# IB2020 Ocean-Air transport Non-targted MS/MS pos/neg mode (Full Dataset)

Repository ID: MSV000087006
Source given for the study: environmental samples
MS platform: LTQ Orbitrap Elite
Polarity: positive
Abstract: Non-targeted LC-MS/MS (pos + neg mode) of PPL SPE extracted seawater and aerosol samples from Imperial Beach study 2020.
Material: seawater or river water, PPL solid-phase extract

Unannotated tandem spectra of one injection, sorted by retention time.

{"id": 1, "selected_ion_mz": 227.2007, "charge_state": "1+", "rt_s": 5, "ions": [[227.200, 999], [100.112, 104], [209.164, 97], [125.875, 16], [199.112, 15], [211.026, 10], [102.034, 10], [138.045, 10], [109.940, 10], [121.850, 10]]}

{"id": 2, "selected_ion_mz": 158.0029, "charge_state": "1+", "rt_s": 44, "ions": [[125.002, 999], [97.007, 191], [106.991, 181], [158.002, 89], [148.018, 80], [130.007, 43]]}

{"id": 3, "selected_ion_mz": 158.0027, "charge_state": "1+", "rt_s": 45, "ions": [[125.002, 999], [106.991, 195], [97.007, 175], [158.002, 91], [148.018, 75], [130.007, 51]]}

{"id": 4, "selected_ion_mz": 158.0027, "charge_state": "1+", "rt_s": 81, "ions": [[125.002, 999], [106.991, 192], [97.007, 176], [158.002, 77], [148.018, 70], [130.007, 40]]}

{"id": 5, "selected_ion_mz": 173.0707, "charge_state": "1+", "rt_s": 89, "ions": [[173.069, 999], [149.940, 239], [167.950, 28], [131.929, 20], [145.100, 15], [90.904, 13], [145.065, 11], [131.086, 10]]}

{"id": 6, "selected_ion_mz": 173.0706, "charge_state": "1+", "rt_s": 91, "ions": [[173.069, 999], [149.940, 564], [167.950, 64], [131.929, 55], [145.101, 31], [90.903, 27]]}

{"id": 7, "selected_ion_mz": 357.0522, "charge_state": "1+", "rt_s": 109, "ions": [[357.051, 999], [277.094, 924], [295.105, 72], [251.078, 55], [233.068, 50]]}

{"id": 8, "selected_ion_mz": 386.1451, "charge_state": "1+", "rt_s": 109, "ions": [[368.162, 999], [261.131, 806], [254.099, 623], [155.071, 349], [165.911, 328], [328.353, 326], [368.123, 292], [227.873, 291], [151.875, 285], [370.797, 278]]}

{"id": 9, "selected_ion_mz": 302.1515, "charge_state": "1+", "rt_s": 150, "ions": [[302.150, 999], [302.176, 160], [302.211, 140]]}

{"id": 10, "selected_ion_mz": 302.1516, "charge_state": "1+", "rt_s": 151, "ions": [[302.151, 999], [302.176, 248], [302.213, 100]]}

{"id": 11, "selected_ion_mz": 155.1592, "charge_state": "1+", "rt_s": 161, "ions": [[155.159, 999], [121.098, 759], [92.060, 278], [91.054, 158]]}

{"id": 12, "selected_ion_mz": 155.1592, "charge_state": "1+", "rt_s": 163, "ions": [[155.158, 999], [121.097, 709], [92.060, 274], [91.054, 165]]}

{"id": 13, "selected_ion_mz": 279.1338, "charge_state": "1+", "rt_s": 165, "ions": [[147.091, 999], [279.135, 820], [261.123, 89], [262.106, 54], [261.159, 52]]}

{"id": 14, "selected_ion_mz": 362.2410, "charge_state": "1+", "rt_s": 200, "ions": [[362.240, 999], [305.156, 9]]}

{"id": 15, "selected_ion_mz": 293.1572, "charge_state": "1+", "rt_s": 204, "ions": [[293.157, 999], [171.121, 886], [172.124, 58], [275.147, 50]]}

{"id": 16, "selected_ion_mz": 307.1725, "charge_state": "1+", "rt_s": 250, "ions": [[185.136, 999], [307.172, 689], [186.139, 81]]}

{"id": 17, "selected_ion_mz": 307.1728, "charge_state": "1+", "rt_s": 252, "ions": [[185.136, 999], [307.172, 783], [186.139, 76]]}

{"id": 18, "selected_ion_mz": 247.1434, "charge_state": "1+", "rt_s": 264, "ions": [[247.146, 999], [202.122, 659], [230.117, 341], [212.106, 54], [188.106, 48], [229.097, 43], [187.111, 38], [201.126, 36], [174.091, 36], [229.134, 34]]}

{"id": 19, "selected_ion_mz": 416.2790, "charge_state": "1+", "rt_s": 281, "ions": [[416.281, 999], [398.268, 538], [274.216, 210], [190.158, 84], [380.258, 57], [177.151, 24]]}

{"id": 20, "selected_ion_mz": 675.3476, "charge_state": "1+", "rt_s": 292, "ions": [[675.345, 999], [176.106, 285], [601.345, 255], [602.348, 139], [177.110, 49], [234.111, 33], [206.116, 30], [603.351, 21]]}

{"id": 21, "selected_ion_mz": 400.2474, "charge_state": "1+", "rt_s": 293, "ions": [[400.246, 999], [215.166, 41], [382.167, 29], [204.175, 24], [190.158, 12], [319.150, 11], [382.203, 9], [364.247, 9], [94.129, 8], [337.161, 8]]}

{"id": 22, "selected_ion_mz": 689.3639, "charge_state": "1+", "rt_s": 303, "ions": [[689.362, 999], [190.122, 265], [248.128, 208], [615.362, 192], [220.133, 107], [616.366, 77], [249.130, 32], [191.126, 30], [307.165, 26], [221.137, 12]]}

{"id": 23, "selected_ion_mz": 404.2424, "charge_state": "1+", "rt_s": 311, "ions": [[404.237, 999], [344.220, 442], [386.198, 63], [386.151, 47], [386.268, 41], [358.165, 35], [163.139, 30], [232.136, 23], [342.278, 22], [340.157, 22]]}

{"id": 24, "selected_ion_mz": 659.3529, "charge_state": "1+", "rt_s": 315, "ions": [[659.351, 999], [585.351, 230], [176.106, 229], [586.354, 96], [206.117, 36], [234.111, 36], [177.110, 28]]}

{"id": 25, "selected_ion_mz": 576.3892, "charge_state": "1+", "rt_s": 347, "ions": [[166.122, 999], [558.361, 557], [540.351, 126], [544.323, 63], [104.106, 41]]}

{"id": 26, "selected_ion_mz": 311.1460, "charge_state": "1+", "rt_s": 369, "ions": [[311.142, 999], [293.154, 63], [265.159, 61], [283.170, 58], [251.142, 48], [269.153, 44], [203.154, 37], [265.122, 32], [269.118, 28], [293.118, 27]]}

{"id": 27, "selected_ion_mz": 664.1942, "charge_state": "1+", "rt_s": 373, "ions": [[545.118, 999], [528.116, 492], [646.181, 428], [525.128, 254], [527.107, 251], [529.123, 167], [573.155, 81]]}

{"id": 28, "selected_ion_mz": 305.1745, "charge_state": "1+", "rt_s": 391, "ions": [[305.178, 999], [287.162, 371], [173.095, 312], [245.152, 256], [259.168, 161], [247.132, 93], [151.075, 91], [227.142, 85], [269.152, 80], [287.105, 77]]}

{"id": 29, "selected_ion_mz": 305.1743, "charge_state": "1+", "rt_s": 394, "ions": [[305.177, 999], [287.163, 366], [245.152, 134], [259.168, 105], [247.132, 100], [151.075, 78], [277.179, 67], [269.153, 62], [287.126, 54], [227.143, 49]]}

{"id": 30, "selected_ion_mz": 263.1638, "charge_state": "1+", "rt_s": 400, "ions": [[263.161, 999], [245.153, 124], [203.142, 71], [207.101, 50], [245.115, 47], [217.158, 41], [161.096, 38], [217.122, 37], [189.091, 36], [147.080, 34]]}

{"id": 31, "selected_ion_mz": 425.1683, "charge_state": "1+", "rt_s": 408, "ions": [[365.147, 999], [207.091, 687], [383.159, 263], [323.138, 224], [192.080, 151], [235.097, 122], [407.155, 92], [407.268, 89], [311.135, 82], [337.151, 80]]}

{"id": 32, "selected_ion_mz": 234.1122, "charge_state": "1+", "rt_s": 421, "ions": [[173.095, 999], [234.113, 835], [135.080, 375], [161.095, 353], [147.080, 211], [222.046, 143], [190.041, 125], [214.040, 124], [145.100, 112], [100.039, 102]]}

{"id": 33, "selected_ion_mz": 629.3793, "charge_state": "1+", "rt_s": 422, "ions": [[156.101, 999], [611.369, 104], [629.373, 77]]}

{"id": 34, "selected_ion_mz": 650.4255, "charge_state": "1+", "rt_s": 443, "ions": [[650.424, 999], [184.074, 108], [632.405, 103], [328.114, 102], [121.101, 90], [135.080, 87], [70.029, 76], [310.105, 69], [214.072, 63], [175.148, 62]]}

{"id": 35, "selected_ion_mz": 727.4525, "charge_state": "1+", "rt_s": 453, "ions": [[727.455, 999], [343.161, 141], [709.426, 113], [125.952, 61], [368.813, 56], [690.559, 55], [247.158, 53], [472.475, 52], [161.095, 51], [163.111, 49]]}

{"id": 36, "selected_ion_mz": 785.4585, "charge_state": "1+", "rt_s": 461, "ions": [[785.455, 999], [726.436, 203], [725.433, 192], [707.432, 81], [708.414, 59], [768.431, 48], [767.430, 43], [126.959, 24], [149.993, 23], [262.224, 22]]}

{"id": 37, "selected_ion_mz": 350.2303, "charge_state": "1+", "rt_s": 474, "ions": [[350.231, 999], [332.225, 37], [288.229, 32], [254.988, 15], [81.094, 13], [136.973, 10], [151.075, 9], [268.327, 8], [127.168, 8], [85.039, 8]]}

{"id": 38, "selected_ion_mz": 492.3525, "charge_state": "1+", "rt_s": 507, "ions": [[184.072, 999], [104.106, 545], [474.295, 47], [132.101, 42]]}

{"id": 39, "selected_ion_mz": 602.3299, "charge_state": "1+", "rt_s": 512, "ions": [[602.326, 999], [544.283, 306], [292.114, 103], [333.200, 72], [374.236, 62], [181.802, 37], [59.959, 37], [236.862, 34], [198.049, 34], [450.696, 34]]}

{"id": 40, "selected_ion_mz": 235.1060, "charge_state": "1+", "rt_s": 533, "ions": [[235.105, 999], [151.039, 498], [111.053, 205], [152.042, 27]]}

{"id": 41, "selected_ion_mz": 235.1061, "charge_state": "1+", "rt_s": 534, "ions": [[235.105, 999], [151.039, 461], [111.053, 173]]}

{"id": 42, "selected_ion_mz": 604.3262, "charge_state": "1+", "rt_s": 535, "ions": [[506.382, 999], [179.048, 316], [354.245, 235], [457.271, 220], [162.021, 193], [372.255, 114], [488.370, 94], [76.021, 88], [529.292, 88], [439.260, 87]]}

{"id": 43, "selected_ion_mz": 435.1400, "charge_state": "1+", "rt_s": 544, "ions": [[412.122, 999], [430.133, 807], [407.117, 783], [435.140, 221], [389.106, 190], [394.110, 112], [98.983, 44], [369.081, 43]]}

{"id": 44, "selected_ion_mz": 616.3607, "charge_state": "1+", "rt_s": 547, "ions": [[518.381, 999], [500.371, 299], [616.354, 181], [482.360, 113], [580.335, 89], [318.145, 75], [598.347, 70], [156.101, 40]]}

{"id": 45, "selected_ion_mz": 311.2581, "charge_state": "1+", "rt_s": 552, "ions": [[311.258, 999], [121.101, 226], [95.085, 207], [135.116, 194], [83.085, 194], [81.069, 190], [97.101, 180], [149.132, 125], [123.116, 124], [109.101, 123]]}

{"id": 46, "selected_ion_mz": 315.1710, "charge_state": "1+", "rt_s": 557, "ions": [[315.171, 999], [170.085, 938], [154.108, 524], [171.089, 75], [153.102, 52], [114.961, 47], [186.165, 45], [155.112, 38]]}

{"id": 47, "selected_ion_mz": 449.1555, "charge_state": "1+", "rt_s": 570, "ions": [[421.133, 999], [426.138, 985], [444.148, 846], [449.155, 280], [403.121, 258], [383.096, 174], [408.126, 136]]}

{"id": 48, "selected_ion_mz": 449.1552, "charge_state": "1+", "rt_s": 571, "ions": [[426.138, 999], [444.149, 831], [421.133, 762], [449.154, 259], [403.122, 193], [408.126, 141], [383.096, 62]]}

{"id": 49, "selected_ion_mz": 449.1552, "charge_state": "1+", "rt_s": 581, "ions": [[421.133, 999], [403.122, 267], [426.138, 258], [444.149, 203], [383.096, 129], [155.010, 45]]}

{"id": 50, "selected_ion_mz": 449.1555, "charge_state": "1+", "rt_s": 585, "ions": [[421.133, 999], [403.121, 397], [426.138, 169], [383.096, 155], [444.149, 124], [403.223, 60], [217.121, 58], [385.114, 47]]}

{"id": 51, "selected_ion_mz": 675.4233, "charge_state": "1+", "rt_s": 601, "ions": [[375.213, 999], [357.202, 371], [341.207, 129], [184.073, 68], [339.192, 63], [259.129, 47], [323.195, 43]]}

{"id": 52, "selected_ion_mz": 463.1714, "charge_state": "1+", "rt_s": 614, "ions": [[435.148, 999], [440.154, 815], [458.164, 687], [463.170, 234], [417.137, 202], [422.142, 127], [363.205, 123], [364.209, 122], [397.112, 94]]}

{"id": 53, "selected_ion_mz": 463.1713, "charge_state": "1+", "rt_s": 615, "ions": [[435.148, 999], [440.154, 735], [458.164, 682], [417.137, 223], [463.167, 208], [422.141, 122], [397.111, 100], [364.207, 88], [363.206, 79]]}

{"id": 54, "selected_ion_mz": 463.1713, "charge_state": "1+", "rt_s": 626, "ions": [[435.149, 999], [417.138, 299], [440.154, 171], [397.110, 170], [458.165, 146], [98.984, 50], [95.085, 42]]}

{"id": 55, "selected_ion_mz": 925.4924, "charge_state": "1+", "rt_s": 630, "ions": [[651.294, 999], [925.485, 554], [405.134, 276], [489.245, 253], [677.315, 203], [347.095, 186], [515.258, 164], [763.428, 122], [467.200, 122], [458.858, 117]]}

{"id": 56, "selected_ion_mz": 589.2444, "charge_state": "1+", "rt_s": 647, "ions": [[589.238, 999], [545.248, 168], [529.217, 113], [513.222, 109], [485.228, 61], [546.255, 46], [514.229, 31], [484.220, 30], [530.222, 29], [486.235, 29]]}

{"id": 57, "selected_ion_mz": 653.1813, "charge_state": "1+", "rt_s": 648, "ions": [[520.130, 999], [653.180, 319], [521.133, 123], [594.166, 69], [578.135, 51]]}

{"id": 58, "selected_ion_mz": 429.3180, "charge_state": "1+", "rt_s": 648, "ions": [[429.317, 999], [429.210, 104], [429.166, 34], [429.114, 30], [428.203, 15], [428.158, 7]]}

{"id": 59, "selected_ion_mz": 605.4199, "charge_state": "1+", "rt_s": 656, "ions": [[545.253, 999], [573.247, 208], [605.423, 161], [459.215, 56]]}

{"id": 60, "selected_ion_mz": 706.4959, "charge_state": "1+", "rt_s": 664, "ions": [[495.264, 999], [551.326, 907], [607.389, 300], [706.504, 96], [439.202, 88], [453.215, 52], [413.321, 50], [385.290, 49], [369.295, 48], [663.443, 48]]}
